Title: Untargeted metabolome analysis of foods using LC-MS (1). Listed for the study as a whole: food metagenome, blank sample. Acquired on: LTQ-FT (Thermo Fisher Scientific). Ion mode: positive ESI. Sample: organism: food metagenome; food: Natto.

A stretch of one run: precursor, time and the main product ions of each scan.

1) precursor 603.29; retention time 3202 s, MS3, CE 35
377.0966 4
390.1330 4
440.2729 4
458.9615 6
461.4796 4
462.3382 7
489.2079 50
490.2049 100
499.5093 3
503.5062 8
504.3063 20
557.4047 3
558.4617 21
574.9653 33
575.6393 38
585.5163 6

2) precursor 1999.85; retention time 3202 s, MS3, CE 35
1881.4783 29
1894.1074 62
1905.1792 29
1906.7156 6
1914.5120 11
1919.3840 26
1920.9905 37
1925.3513 6
1931.4900 8
1937.1794 20
1940.2595 79
1951.1804 8
1953.0466 22
1961.8083 24
1967.1631 8
1974.0459 12
1975.7546 57
1980.5176 10
1982.2327 31
1986.5942 58
1988.9739 100
1997.8396 45

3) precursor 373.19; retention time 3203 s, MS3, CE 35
159.1249 13
214.0789 19
328.2783 5
345.1816 60
356.2059 100

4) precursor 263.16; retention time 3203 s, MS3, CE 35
120.2816 8
166.0118 63
201.0261 6
217.0663 100
245.0364 55

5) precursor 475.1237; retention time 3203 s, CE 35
271.0982 100

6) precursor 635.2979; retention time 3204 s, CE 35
214.1619 9
263.1040 86
345.2573 11
356.1413 9
373.1213 100
470.2471 7
618.2921 6

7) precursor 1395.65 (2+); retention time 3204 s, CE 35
1865.1122 15
1886.7618 8
1896.8293 3
1899.6820 6
1903.0686 28
1923.1119 4
1932.2161 16
1938.0554 3
1952.3370 8
1959.8573 7
1962.5846 50
1967.0226 7
1972.3113 28
1977.1034 5
1977.9392 3
1985.4178 8
1990.1442 100
1992.3300 11
1994.6428 3
1996.0680 5

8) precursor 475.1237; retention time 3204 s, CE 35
271.0851 100
272.0713 81

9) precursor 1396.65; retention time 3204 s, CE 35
672.8136 23
753.5500 46
757.9903 20
813.3232 20
918.0614 72
987.2865 33
1017.2526 42
1054.6501 38
1112.5786 29
1116.0052 41
1141.8539 30
1169.3003 31
1195.8152 31
1210.5266 62
1240.3733 36
1247.6479 51
1261.1665 21
1282.3060 100
1287.8430 40
1338.3738 71
1339.0240 28
1378.0844 44

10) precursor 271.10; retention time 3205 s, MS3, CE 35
144.9630 9
149.0089 29
152.9381 42
158.9314 12
187.1181 5
197.1178 5
203.0747 6
215.0900 100
225.0507 11
229.1112 7
243.0234 51
253.0658 35

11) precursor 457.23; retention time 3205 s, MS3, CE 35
227.1279 18
337.1823 39
361.3808 100
379.1197 64
415.2729 10
421.1778 88
439.2986 18

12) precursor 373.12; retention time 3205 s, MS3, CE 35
159.0840 8
214.1353 16
345.1662 59
356.2400 100

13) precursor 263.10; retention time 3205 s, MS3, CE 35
105.9980 4
128.4405 5
166.0345 100
217.1739 99
245.1727 44

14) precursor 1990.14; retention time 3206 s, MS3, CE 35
1818.7341 7
1823.3066 24
1866.9709 22
1869.9851 12
1899.9429 6
1911.7561 6
1912.5186 47
1920.7368 25
1927.5042 50
1930.9519 8
1934.6914 16
1938.0334 19
1940.0515 29
1955.2395 19
1958.2454 20
1966.0959 14
1968.8406 100
1976.3230 11
1979.2578 22
1981.7590 83
1985.4885 6
1987.0300 8

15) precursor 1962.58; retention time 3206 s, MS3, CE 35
1770.6692 6
1779.0635 4
1802.9338 11
1810.9006 5
1828.1995 3
1847.3069 5
1890.2974 4
1914.0308 20
1920.9329 9
1923.4004 23
1926.2971 8
1930.0652 96
1939.7717 21
1943.3115 100
1945.2883 9
1946.3464 19
1950.5920 4
1952.1868 4
1954.9727 17
1957.6316 84
1959.0066 4
1960.1506 30

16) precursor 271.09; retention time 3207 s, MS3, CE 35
144.8673 8
148.9207 33
149.9763 4
152.9899 45
154.0262 4
159.0374 10
165.0367 4
186.9643 7
197.0219 3
215.1277 100
216.2328 12
225.0243 11
227.0936 4
229.1463 6
243.0736 43
244.0997 11
253.0330 32
254.1357 7

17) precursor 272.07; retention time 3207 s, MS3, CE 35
144.9257 3
145.9857 7
148.9751 16
149.9259 17
152.9162 30
154.0164 31
159.0257 9
160.0830 7
185.3453 3
204.1529 4
214.9751 16
216.0694 100
226.1051 13
228.0530 3
230.0008 9
243.1549 3
244.0889 34
254.1942 29

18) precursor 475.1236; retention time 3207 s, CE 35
271.1343 100
272.0777 30

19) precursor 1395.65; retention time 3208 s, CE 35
588.2019 24
629.2819 43
794.4613 19
854.0203 19
876.3068 31
885.0250 68
916.1787 18
990.7939 33
1038.8436 35
1077.5295 36
1152.7689 18
1183.8999 36
1208.6809 20
1229.6047 20
1278.8923 37
1280.8350 26
1295.5149 70
1297.9507 82
1305.4828 32
1317.4564 21
1378.6165 83
1379.4802 100

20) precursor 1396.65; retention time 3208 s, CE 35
599.5956 32
630.5021 32
841.7833 45
908.2441 48
978.9227 28
1036.7301 27
1064.7386 38
1133.6079 45
1147.8281 31
1149.4384 47
1210.1965 22
1214.6334 31
1225.6521 38
1239.5771 30
1248.8156 46
1262.6501 31
1264.4871 80
1293.7246 31
1299.5061 63
1334.6980 41
1358.2712 70
1378.5543 100

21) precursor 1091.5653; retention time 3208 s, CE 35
327.6559 74
362.9938 40
422.2977 31
596.1140 54
606.9095 19
617.0592 25
620.9823 21
836.5542 49
858.4978 61
865.2872 41
927.6726 21
940.6749 18
953.5352 33
959.9790 22
961.4985 20
976.5513 51
985.5853 100
1035.3505 27
1044.8582 26
1045.5950 22
1046.8143 24
1073.8204 77

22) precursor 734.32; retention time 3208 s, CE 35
277.0271 3
390.1312 8
461.2559 6
489.1982 42
490.2925 5
503.2075 3
574.3475 11
602.3388 100
603.3065 15
715.3772 12
716.4391 4

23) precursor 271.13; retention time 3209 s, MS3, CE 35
121.1083 4
144.9582 8
146.0163 6
148.9928 40
149.9403 13
152.9311 65
154.0284 14
159.0004 10
160.1067 5
175.0613 3
187.1094 7
188.1206 7
201.0866 3
215.0444 100
216.1143 51
225.1276 15
226.0919 3
227.9577 4
243.1268 31
244.1564 30
253.1807 20
254.1640 18

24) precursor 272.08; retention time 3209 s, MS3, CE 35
146.0088 8
148.9680 16
149.8565 10
153.0385 33
154.0527 30
159.0636 3
160.1180 9
187.3526 5
188.1180 8
202.0524 5
204.1356 5
215.0936 17
216.0227 100
226.0512 18
243.0757 3
244.1233 49
254.1436 33

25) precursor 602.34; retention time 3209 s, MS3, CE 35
277.1213 3
326.1949 4
376.0316 3
390.2271 6
439.2103 7
461.2994 10
489.2849 100
503.3332 26
517.3221 3
557.3633 18
574.3701 45
584.3332 5

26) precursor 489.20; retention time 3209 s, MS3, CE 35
326.1505 8
376.1286 51
390.1608 38
444.1621 5
461.2252 100

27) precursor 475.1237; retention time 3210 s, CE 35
271.0843 82
272.0924 100

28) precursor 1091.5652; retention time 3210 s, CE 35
504.7046 40
537.6276 34
600.0786 37
642.3568 50
698.5571 56
705.6334 32
707.5913 52
731.0305 31
767.8023 63
787.9240 52
805.6270 31
827.4771 69
829.3875 56
834.0465 37
848.0084 100
862.5895 31
867.1438 27
874.2655 83
951.0743 32
1023.7902 81
1046.7529 44
1065.6088 51

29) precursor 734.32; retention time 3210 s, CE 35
390.1749 8
461.2493 8
489.1874 44
490.2574 6
503.2466 5
574.3364 11
602.3254 100
603.3791 13
715.3702 15
716.3539 3

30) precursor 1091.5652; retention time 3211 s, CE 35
387.9897 22
514.5775 35
589.2487 19
601.5760 21
603.4698 18
660.5598 22
762.4193 36
808.6917 43
867.8809 18
870.4976 19
880.4460 98
887.9812 25
921.0854 38
938.8713 37
943.3575 22
977.1100 38
985.1576 30
1046.0132 65
1048.0544 24
1056.6013 29
1071.6364 100
1074.4640 48
